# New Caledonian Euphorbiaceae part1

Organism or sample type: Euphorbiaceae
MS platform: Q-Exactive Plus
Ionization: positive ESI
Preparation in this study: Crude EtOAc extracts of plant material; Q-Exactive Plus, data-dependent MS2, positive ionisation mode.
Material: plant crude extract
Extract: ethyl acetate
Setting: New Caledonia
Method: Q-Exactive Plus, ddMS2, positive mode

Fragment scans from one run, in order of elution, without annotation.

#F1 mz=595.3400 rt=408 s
m/z        rel_int
---------------------
95.0859    1
107.0856   1
116.9722   3
121.1012   1
237.0426   1
245.0838   1
255.0514   2
257.0678   1
291.0904   1
294.0782   1
303.0891   1
309.0977   1
452.2639   1
465.2658   1
480.2175   26
481.2174   3
494.2319   5
495.2407   32
496.2474   21
497.2530   4
509.2564   1
511.2722   69
512.2756   10
513.2535   5
513.2825   6
529.2830   100
530.2874   13
531.2983   47
532.3017   8
571.3287   6
572.3288   2

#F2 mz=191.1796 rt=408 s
m/z        rel_int
---------------------
55.0550    14
57.0706    8
67.0550    9
69.0705    25
79.0548    8
81.0705    29
83.0861    24
91.0545    4
93.0703    39
95.0860    78
96.0892    5
97.1016    16
105.0699   8
105.9634   3
107.0859   61
109.1015   58
119.0019   2
119.0857   7
121.0651   3
121.1014   84
122.1047   2
123.1171   14
131.0856   7
133.1013   11
134.1049   2
135.0806   6
135.1170   100
136.1204   6
145.1008   8
147.1168   4
149.1326   26
163.0278   6
163.1484   6
173.0956   2
173.1326   9
191.1796   87

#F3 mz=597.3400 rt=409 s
m/z        rel_int
---------------------
63.9731    11
63.9769    7
81.0702    1
89.0603    1
93.0705    1
95.0860    2
105.0704   1
107.0862   2
119.0868   2
133.1020   1
147.1167   1
296.0704   2
305.0869   1
451.2412   1
480.2131   4
481.2200   12
482.2133   18
483.2156   1
495.2346   5
496.2420   22
497.2398   40
498.2434   16
499.2467   2
511.2635   5
512.2753   29
513.2684   66
514.2702   10
515.2489   5
515.2944   3
529.2800   7
530.2859   40
531.2796   100
532.2969   24
533.2944   41
534.2961   6
556.3098   2

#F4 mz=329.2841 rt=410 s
m/z        rel_int
---------------------
67.0549    13
69.0705    33
75.0267    22
81.0704    68
83.0860    17
93.0371    28
93.0702    46
95.0859    100
97.1016    14
105.0702   33
107.0858   69
109.1014   68
119.0858   46
121.1012   70
123.1167   35
133.1011   46
135.1168   51
137.1324   18
145.1013   19
147.1167   51
149.1325   40
159.1168   32
161.1324   53
163.1483   31
173.1324   29
175.1482   36
187.1484   27
189.1637   32
201.1630   23
203.1796   24
213.1635   16
215.1799   24
255.2107   15
271.2423   17
311.2717   20
329.2835   20

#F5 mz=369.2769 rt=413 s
m/z        rel_int
---------------------
67.0547    27
69.0704    23
71.0860    8
72.0811    7
79.0548    7
81.0704    62
83.0863    8
93.0703    33
95.0860    86
105.0700   24
107.0858   56
109.1014   58
119.0857   49
121.1014   33
123.1170   43
131.0854   11
133.1010   37
135.1167   41
137.1320   10
145.1015   29
147.1170   44
149.1322   12
159.1168   28
161.1327   27
163.1482   13
171.1170   13
173.1327   30
175.1481   13
185.1326   12
187.1481   22
189.1632   21
191.1795   8
201.1641   13
213.1641   9
227.1805   9
369.2766   100

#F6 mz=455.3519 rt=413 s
m/z        rel_int
---------------------
63.9772    11
81.0702    4
93.0701    4
95.0858    7
107.0858   5
109.1016   6
119.0855   12
121.1012   5
123.1170   4
125.0595   5
133.1010   13
135.1168   13
139.0752   4
147.1168   7
163.1480   8
175.1116   11
187.1479   5
189.1636   63
190.1667   6
205.1591   5
207.1742   86
208.1774   9
215.1428   18
229.1586   100
230.1618   10
231.1741   15
233.1537   39
234.1569   4
243.1745   7
247.1689   34
248.1717   4
283.2048   5
419.3308   5
437.3411   28
438.3461   6
455.3552   7

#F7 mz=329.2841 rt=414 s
m/z        rel_int
---------------------
57.0705    12
67.0548    14
69.0705    31
75.0265    23
81.0703    76
83.0860    19
93.0370    26
93.0703    39
95.0859    100
105.0702   34
107.0858   58
109.1014   83
119.0856   37
121.1012   67
123.1168   42
133.1012   45
135.1167   63
137.1325   12
145.1008   21
147.1166   45
149.1324   42
159.1167   34
161.1324   52
163.1478   27
173.1320   29
175.1479   31
177.1634   16
187.1480   27
189.1635   31
201.1639   21
203.1795   27
215.1787   15
255.2111   16
271.2411   17
311.2730   25
329.2837   17

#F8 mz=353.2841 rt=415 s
m/z        rel_int
---------------------
67.0550    15
69.0705    15
81.0704    24
83.0859    11
93.0703    21
95.0860    30
105.0701   10
107.0858   45
109.1014   48
119.0857   21
121.1014   47
123.1170   19
131.0856   9
133.1011   15
135.1169   27
143.0856   14
145.1011   31
147.1169   16
149.1325   9
157.1013   24
159.1168   100
161.1325   16
171.1168   17
173.1324   22
175.1484   14
177.1637   19
185.1325   31
187.1480   17
197.1323   9
199.1480   60
201.1638   50
213.1638   23
239.1788   10
265.1953   12
335.2732   32
353.2840   13

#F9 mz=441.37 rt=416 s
m/z        rel_int
---------------------
55.0550    12
57.0706    14
67.0550    13
69.0705    31
81.0704    67
83.0858    13
93.0703    25
95.0859    100
97.1016    12
105.0702   17
107.0859   61
109.1015   90
119.0856   34
121.1013   75
123.1170   71
133.1013   34
135.1170   56
137.1325   44
145.1007   21
147.1169   39
149.1326   38
159.1169   28
161.1324   33
163.1478   25
173.1323   24
175.1483   29
177.1640   18
187.1481   20
189.1640   27
191.1797   19
201.1642   21
203.1796   25
215.1793   14
217.1949   14
271.2065   16
441.3705   12

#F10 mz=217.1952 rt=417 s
m/z        rel_int
---------------------
55.0550    5
57.0705    3
67.0550    8
69.0706    13
79.0547    5
81.0705    29
83.0861    7
91.0546    5
93.0704    15
95.0860    42
96.0893    3
97.1014    3
105.0702   19
107.0860   32
109.1016   42
119.0858   17
121.1015   46
122.1048   3
123.1172   21
131.0855   4
133.1013   22
135.1170   38
137.1325   3
147.1170   43
148.1201   4
149.1328   7
157.1015   4
159.1168   15
160.1205   3
161.1326   56
162.1363   4
173.1326   3
175.1483   19
189.1639   7
199.1481   3
217.1953   100

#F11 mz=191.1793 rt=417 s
m/z        rel_int
---------------------
55.0549    9
57.0706    5
67.0548    6
69.0705    30
79.0548    6
81.0703    20
83.0860    18
91.0545    4
93.0702    25
95.0859    83
96.0892    3
97.1014    13
105.0703   6
107.0858   60
108.0889   3
109.1014   45
110.1046   3
111.1170   3
119.0856   5
121.1013   84
122.1043   5
123.1169   10
131.0855   6
133.1012   12
134.1043   5
135.0805   4
135.1168   86
136.1202   5
145.1011   5
147.1167   5
148.1210   3
149.1326   22
163.1119   3
163.1483   5
173.1324   7
191.1794   100

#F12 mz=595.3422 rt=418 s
m/z        rel_int
---------------------
64.0512    12
245.0476   5
245.0836   5
261.0784   12
262.0859   21
263.0938   7
273.0895   5
277.1103   4
280.0970   19
281.1056   9
290.0919   4
294.0765   43
432.1959   5
433.2007   6
436.2310   6
447.2174   7
448.2283   4
449.2357   26
450.2431   20
451.2516   25
463.2525   10
464.2634   3
465.2676   63
466.2708   10
467.2836   100
468.2871   14
483.2746   3
485.2933   5
491.2564   15
496.2477   4
511.2722   18
513.2948   5
529.2848   9
531.2991   31
532.2992   3
572.3420   8

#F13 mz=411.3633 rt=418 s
m/z        rel_int
---------------------
67.0550    9
69.0706    17
81.0705    52
83.0861    14
93.0705    27
95.0861    100
97.1018    11
105.0703   20
107.0860   66
109.1017   56
119.0859   29
121.1016   61
123.1172   28
133.1015   29
135.1171   41
137.1324   10
145.1013   10
147.1172   28
149.1328   67
159.1171   14
161.1329   33
163.1484   95
173.1328   11
175.1485   34
177.1640   47
179.1432   8
187.1485   21
189.1641   52
191.1799   18
201.1640   12
203.1799   44
215.1796   9
217.1956   9
229.1962   8
231.2112   17
411.3647   15

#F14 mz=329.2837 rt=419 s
m/z        rel_int
---------------------
55.0549    16
57.0705    14
67.0549    15
69.0704    43
75.0266    31
81.0703    100
83.0859    15
85.0651    12
93.0371    25
93.0703    28
95.0859    77
105.0702   24
107.0858   47
109.1013   59
119.0857   40
121.1013   54
123.1169   27
133.1011   42
135.1168   30
137.1324   11
145.1012   22
147.1167   45
149.1326   19
159.1164   31
161.1320   34
163.1479   11
173.1322   22
175.1481   21
187.1480   20
189.1629   17
201.1642   16
203.1796   20
213.1634   14
215.1789   17
271.2411   17
311.2726   14

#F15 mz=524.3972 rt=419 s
m/z        rel_int
---------------------
55.0187    6
55.0552    31
57.0708    8
67.0551    34
69.0707    47
79.0551    27
81.0707    86
83.0500    9
83.0866    6
91.0549    30
93.0706    100
95.0500    18
95.0863    73
97.0654    6
104.1077   7
105.0706   44
107.0863   63
109.0652   9
109.1018   53
111.0812   8
117.0705   6
119.0860   45
121.1017   33
123.0814   6
123.1176   20
131.0863   23
133.1014   33
135.1176   28
145.1017   28
147.1175   21
149.1331   6
159.1177   24
161.1329   10
173.1340   9
184.0745   20
187.1486   6

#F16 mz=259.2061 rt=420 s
m/z        rel_int
---------------------
55.0549    7
69.0706    30
71.0499    22
81.0706    17
83.0860    11
85.0654    23
93.0704    10
95.0861    33
105.0704   14
107.0860   21
109.1016   25
111.0808   9
119.0859   42
121.1016   20
123.1171   31
131.0858   11
133.1014   29
135.0807   12
135.1169   11
145.1014   33
147.1170   19
157.1015   15
159.1170   35
161.1327   28
171.1172   19
173.1326   15
175.1138   9
175.1484   100
176.1531   14
185.1326   24
189.1638   10
199.1485   10
201.1642   39
203.1435   13
241.1948   17
259.2060   44

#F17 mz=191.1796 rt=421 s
m/z        rel_int
---------------------
55.0550    9
57.0705    3
64.0190    9
67.0548    4
69.0705    26
79.0550    5
81.0704    13
83.0860    18
91.0546    1
93.0703    23
95.0860    78
96.0892    3
97.1017    13
105.0701   3
107.0859   44
108.0892   1
109.1015   36
110.1048   1
111.1169   3
121.0650   1
121.1014   84
122.1045   5
123.1172   7
133.1010   3
135.0803   1
135.1169   64
136.1204   4
147.1165   1
149.1326   18
150.1358   1
163.1483   1
191.1796   100

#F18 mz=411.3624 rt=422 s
m/z        rel_int
---------------------
63.9371    11
67.0549    9
69.0704    10
81.0704    36
83.0860    8
93.0703    26
95.0859    100
97.1018    7
105.0702   12
107.0858   61
109.1014   48
119.0857   26
121.1013   55
123.1168   21
133.1012   20
135.1169   41
137.1322   9
145.1014   8
147.1168   21
149.1324   54
159.1166   10
161.1326   26
163.1481   88
173.1323   9
175.1480   27
177.1637   26
179.1432   7
187.1481   16
189.1637   42
191.1795   17
201.1635   9
203.1793   29
215.1793   6
217.1950   6
231.2103   7
411.3614   11

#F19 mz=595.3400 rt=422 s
m/z        rel_int
---------------------
63.9674    10
63.9711    4
245.0471   13
245.0825   9
261.0785   18
262.0858   27
263.0944   10
271.0743   6
273.0886   4
277.1096   5
279.0908   6
280.0967   23
281.1052   15
290.0919   5
291.0998   4
294.0757   46
295.0803   4
432.1957   12
433.2017   4
434.2143   7
436.2271   7
447.2194   15
449.2351   75
450.2403   21
451.2507   29
452.2580   6
461.2380   3
463.2514   12
465.2675   35
466.2681   5
467.2826   100
468.2838   15
469.2615   4
497.2546   5
515.2649   4
531.2965   5

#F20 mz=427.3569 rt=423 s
m/z        rel_int
---------------------
55.0549    11
57.0705    9
67.0547    13
69.0705    24
81.0704    61
83.0860    19
93.0703    25
95.0858    100
96.0891    11
97.1016    14
105.0701   18
107.0857   44
109.1014   70
110.1046   8
119.0856   26
121.1012   51
122.1047   9
123.1170   42
133.1011   29
135.1168   46
137.1322   39
145.1012   10
147.1166   19
149.1324   30
159.1165   12
161.1326   25
163.1481   23
173.1325   9
175.1481   19
177.1640   13
187.1481   9
189.1637   22
190.1674   9
191.1795   15
201.1637   10
203.1794   15

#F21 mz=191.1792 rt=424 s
m/z        rel_int
---------------------
55.0550    9
57.0706    4
67.0550    5
69.0706    26
79.0550    5
81.0705    16
83.0862    17
91.0547    1
93.0705    26
95.0861    75
96.0896    3
97.1018    9
105.0703   6
107.0860   48
109.1016   40
111.1171   1
119.0857   5
121.1015   80
122.1050   4
123.1170   8
123.9732   1
131.0858   3
133.1015   7
135.0809   5
135.1171   69
136.1204   3
145.1014   4
147.1170   3
148.1208   2
149.1327   19
163.0280   3
163.1120   3
163.1481   3
173.0965   3
173.1322   6
191.1798   100

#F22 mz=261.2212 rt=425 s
m/z        rel_int
---------------------
55.0549    5
67.0546    6
69.0704    6
81.0703    8
83.0860    31
93.0703    12
95.0859    20
105.0702   5
107.0858   70
108.0890   4
109.1014   49
119.0856   20
121.1012   69
122.1046   4
123.1168   14
131.0853   4
133.1012   18
135.1168   80
136.1199   4
145.1013   7
147.1167   19
149.1326   8
159.1165   12
161.1326   12
163.1480   3
173.1324   37
175.1483   6
187.1480   30
189.1637   14
191.1426   3
201.1630   8
203.1794   3
215.1792   7
243.2106   100
244.2146   9
261.2208   17

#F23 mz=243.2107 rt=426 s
m/z        rel_int
---------------------
55.0548    3
64.0090    5
64.0128    3
69.0704    5
81.0703    6
83.0859    5
93.0703    8
95.0858    20
105.0701   5
107.0858   16
109.1014   14
115.9641   4
116.9722   5
119.0857   17
121.1013   30
123.1169   12
131.0856   6
133.1012   14
135.1168   25
145.1012   10
147.1168   16
149.1324   9
159.1167   18
161.1322   10
173.1323   35
174.1381   3
185.1326   2
187.1480   29
200.1555   6
201.1634   11
210.8839   5
228.1870   4
228.8942   3
233.8994   5
238.8784   6
243.2106   100

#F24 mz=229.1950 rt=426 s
m/z        rel_int
---------------------
64.0569    3
64.0606    3
69.0705    4
79.0548    2
81.0703    8
83.0859    2
93.0703    6
95.0860    12
97.1015    2
105.0700   6
107.0858   14
109.1014   13
119.0856   18
121.1014   17
123.1170   4
131.0855   8
133.1012   15
135.1169   11
145.1012   16
147.1169   12
149.1323   2
159.1168   33
160.1219   3
161.1323   3
171.1172   2
173.1325   37
174.1358   3
185.1326   3
186.1401   15
187.1482   18
199.1484   3
200.1554   3
201.1640   5
214.1715   17
215.1744   2
229.1951   100

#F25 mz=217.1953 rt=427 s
m/z        rel_int
---------------------
55.0549    5
57.0705    5
67.0549    11
69.0705    19
79.0548    3
81.0704    31
83.0859    10
91.0546    6
93.0703    16
95.0859    63
97.1015    5
105.0703   32
107.0858   46
109.1015   70
119.0857   49
121.1014   40
123.1171   36
131.0855   4
133.1013   37
135.1168   14
137.1327   4
145.1010   4
147.1169   49
148.1204   3
149.1325   4
157.1009   4
159.1169   18
160.1207   5
161.1325   81
162.1362   5
173.1325   4
175.1483   29
176.1527   3
189.1637   9
199.1485   7
217.1952   100

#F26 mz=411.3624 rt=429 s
m/z        rel_int
---------------------
67.0549    12
69.0705    23
81.0704    59
83.0861    15
93.0703    25
95.0860    100
105.0702   20
107.0859   62
109.1016   66
119.0857   37
121.1014   64
123.1170   32
133.1014   40
135.1169   53
137.1324   17
145.1015   16
147.1169   40
149.1326   38
159.1171   20
161.1324   38
163.1482   45
173.1327   26
175.1482   30
177.1638   22
187.1482   23
189.1639   39
191.1794   15
201.1639   19
203.1794   25
215.1796   25
229.1953   34
243.2114   13
257.2276   12
327.0783   23
393.3528   19
411.3668   11

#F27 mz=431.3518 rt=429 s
m/z        rel_int
---------------------
57.0705    11
67.0547    11
69.0704    22
71.0860    9
81.0702    45
83.0858    14
93.0702    19
95.0858    96
97.1012    13
105.0699   13
107.0856   41
109.1013   100
119.0855   23
121.1013   40
123.1167   33
133.1009   24
135.1168   27
137.1322   13
147.1167   26
149.1321   20
151.0751   13
159.1166   11
161.1322   27
163.1476   20
165.0910   10
167.0697   15
173.1324   11
175.1478   13
177.1637   20
179.1432   8
189.1632   20
201.1635   9
203.1795   32
209.1531   10
217.1944   13
311.2941   20

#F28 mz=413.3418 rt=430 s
m/z        rel_int
---------------------
55.0549    8
57.0705    6
67.0548    15
69.0705    25
81.0704    59
83.0860    22
93.0703    24
95.0859    100
97.1016    17
105.0702   16
107.0858   55
109.1014   100
111.1171   10
119.0858   23
121.1013   54
123.1170   33
133.1012   26
135.1168   29
137.1324   14
145.1011   11
147.1169   29
149.1325   28
151.0753   8
159.1170   12
161.1323   27
163.1481   22
173.1327   10
175.1479   18
177.1637   18
187.1482   10
189.1641   16
191.1796   9
201.1641   8
203.1796   22
215.1800   10
217.1953   10

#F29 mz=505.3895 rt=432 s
m/z        rel_int
---------------------
55.0549    6
67.0548    12
69.0704    18
81.0704    32
83.0859    18
93.0700    18
95.0859    57
97.1015    10
105.0699   5
107.0858   36
109.1014   73
119.0861   16
121.1013   59
123.1169   33
133.1012   27
135.1169   100
137.1322   21
145.1010   5
147.1170   19
149.1325   40
161.1327   30
163.1484   34
167.1063   5
175.1481   11
177.1635   43
179.1429   17
181.1223   12
189.1641   10
195.1388   6
203.1792   26
209.1533   11
217.1951   6
221.1537   6
231.2102   14
245.2259   16
291.2315   5

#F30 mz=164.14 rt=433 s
m/z        rel_int
---------------------
55.9351    1
69.0705    1
71.9298    1
72.9377    22
81.0703    2
89.9402    1
90.9481    9
93.0701    2
95.0495    1
95.0858    2
99.9484    2
105.0701   1
107.0858   6
107.9505   1
113.9638   80
114.9653   1
115.9428   2
121.1013   2
131.9742   20
133.9532   2
135.1042   1
140.9843   1
154.9900   1
164.1432   100

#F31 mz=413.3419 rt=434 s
m/z        rel_int
---------------------
55.0549    13
57.0706    10
67.0549    10
69.0705    22
79.0547    7
81.0704    61
83.0859    23
93.0703    24
95.0859    100
96.0892    10
97.1015    21
105.0703   17
107.0858   53
109.1014   71
119.0856   28
121.1013   53
123.1170   38
133.1012   27
135.1169   36
137.1324   17
147.1168   25
149.1326   40
159.1165   11
161.1324   33
163.1481   36
173.1321   10
175.1482   23
177.1639   32
179.1430   7
187.1478   12
189.1640   25
191.1795   19
203.1795   24
217.1950   11
223.1692   7
231.2106   7

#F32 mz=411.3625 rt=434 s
m/z        rel_int
---------------------
57.0342    8
67.0547    11
69.0705    20
81.0703    70
83.0860    16
93.0702    28
95.0859    100
97.1016    12
105.0701   24
107.0858   54
109.1014   54
119.0856   30
121.1012   54
123.1169   34
131.0853   9
133.1012   33
135.1167   44
137.1323   13
145.1011   18
147.1167   37
149.1324   34
159.1169   17
161.1325   33
163.1479   33
173.1322   11
175.1479   25
177.1636   24
187.1479   33
189.1635   35
191.1793   8
201.1638   12
203.1790   25
215.1790   11
217.1943   7
229.1950   7
411.3668   10

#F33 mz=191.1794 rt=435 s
m/z        rel_int
---------------------
55.0549    10
57.0704    3
63.9319    4
63.9354    19
67.0547    5
69.0705    26
79.0547    6
81.0705    19
83.0861    19
91.0546    2
93.0703    24
95.0859    80
97.1016    12
105.0701   7
107.0859   47
108.0891   3
109.1015   40
119.0856   7
121.0650   2
121.1014   75
122.1046   3
123.1170   8
131.0856   10
133.1013   14
135.0805   13
135.1170   70
136.1202   2
145.0646   2
145.1010   6
147.1168   5
149.1328   20
163.0756   2
163.1120   3
173.0964   3
173.1326   8
191.1795   100

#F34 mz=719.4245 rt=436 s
m/z        rel_int
---------------------
64.0469    1
64.0505    3
94.0267    2
163.0479   1
301.1768   1
370.1990   7
441.2361   18
442.2367   2
719.4238   100

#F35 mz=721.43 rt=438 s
m/z        rel_int
---------------------
94.0265    4
163.0477   3
301.1769   3
370.1981   11
371.2017   13
441.2353   21
442.2382   33
443.2404   7
721.4272   100

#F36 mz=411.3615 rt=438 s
m/z        rel_int
---------------------
57.0341    9
64.0257    15
67.0547    9
69.0704    13
81.0702    53
83.0858    9
93.0701    21
95.0857    100
97.1013    11
105.0699   16
107.0856   47
109.1012   50
119.0854   29
121.1011   39
123.1167   24
133.1009   24
135.1166   27
137.1321   9
145.1008   7
147.1165   25
149.1321   20
159.1161   10
161.1321   28
163.1478   27
173.1322   9
175.1479   21
177.1635   24
187.1480   16
189.1634   44
191.1792   12
201.1633   7
203.1789   21
215.1786   6
217.1949   7
393.3504   6
411.3633   12

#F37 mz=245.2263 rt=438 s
m/z        rel_int
---------------------
55.0549    6
57.0706    9
67.0547    5
69.0705    20
81.0703    25
83.0859    14
91.0545    3
93.0703    13
95.0859    37
97.1014    9
105.0701   12
107.0857   24
109.1014   37
111.1170   3
119.0856   21
121.1013   30
123.1169   28
133.1011   20
135.1167   33
137.1323   15
147.1167   20
149.1324   33
150.1359   2
151.1479   4
161.1324   28
162.1361   2
163.1480   42
164.1516   3
175.1480   51
176.1522   3
177.1635   5
187.1482   2
189.1637   55
190.1673   4
203.1792   24
245.2262   100

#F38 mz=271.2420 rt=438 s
m/z        rel_int
---------------------
55.0547    16
57.0706    33
67.0550    15
69.0705    45
71.0861    18
79.0545    11
81.0704    58
83.0860    24
93.0703    47
95.0858    70
97.1015    16
105.0701   36
107.0858   58
109.1014   50
119.0857   43
121.1013   45
123.1169   61
131.0856   27
133.1012   66
135.1168   72
137.1324   23
145.1010   37
147.1168   41
149.1324   31
158.1544   18
159.1168   38
161.1323   40
163.1481   19
173.1325   45
175.1479   34
187.1481   75
189.1637   29
201.1637   33
215.1795   63
229.1957   14
271.2416   100

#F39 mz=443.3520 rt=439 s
m/z        rel_int
---------------------
69.0705    22
71.0862    14
81.0703    30
83.0858    19
93.0702    16
95.0858    72
107.0858   43
109.1014   100
119.0855   35
121.1012   57
123.0804   33
123.1169   36
133.1009   32
135.0804   29
135.1166   48
137.0963   13
137.1323   20
145.1012   12
147.1168   19
149.0962   17
149.1324   31
151.1115   33
159.1164   17
161.1322   29
163.1480   14
165.1275   17
173.1323   13
175.1478   37
177.1638   13
179.1432   13
187.1478   18
189.1635   11
191.1794   18
193.1581   22
215.1792   11
407.3297   11

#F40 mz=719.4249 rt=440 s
m/z        rel_int
---------------------
61.9651    1
64.0638    1
64.0673    9
93.0703    1
95.0863    1
103.9675   1
107.9973   1
119.0862   1
136.0928   1
163.0476   1
184.0735   1
284.1115   1
370.1984   7
372.1062   1
441.2361   17
441.2923   1
442.2411   1
719.4236   100
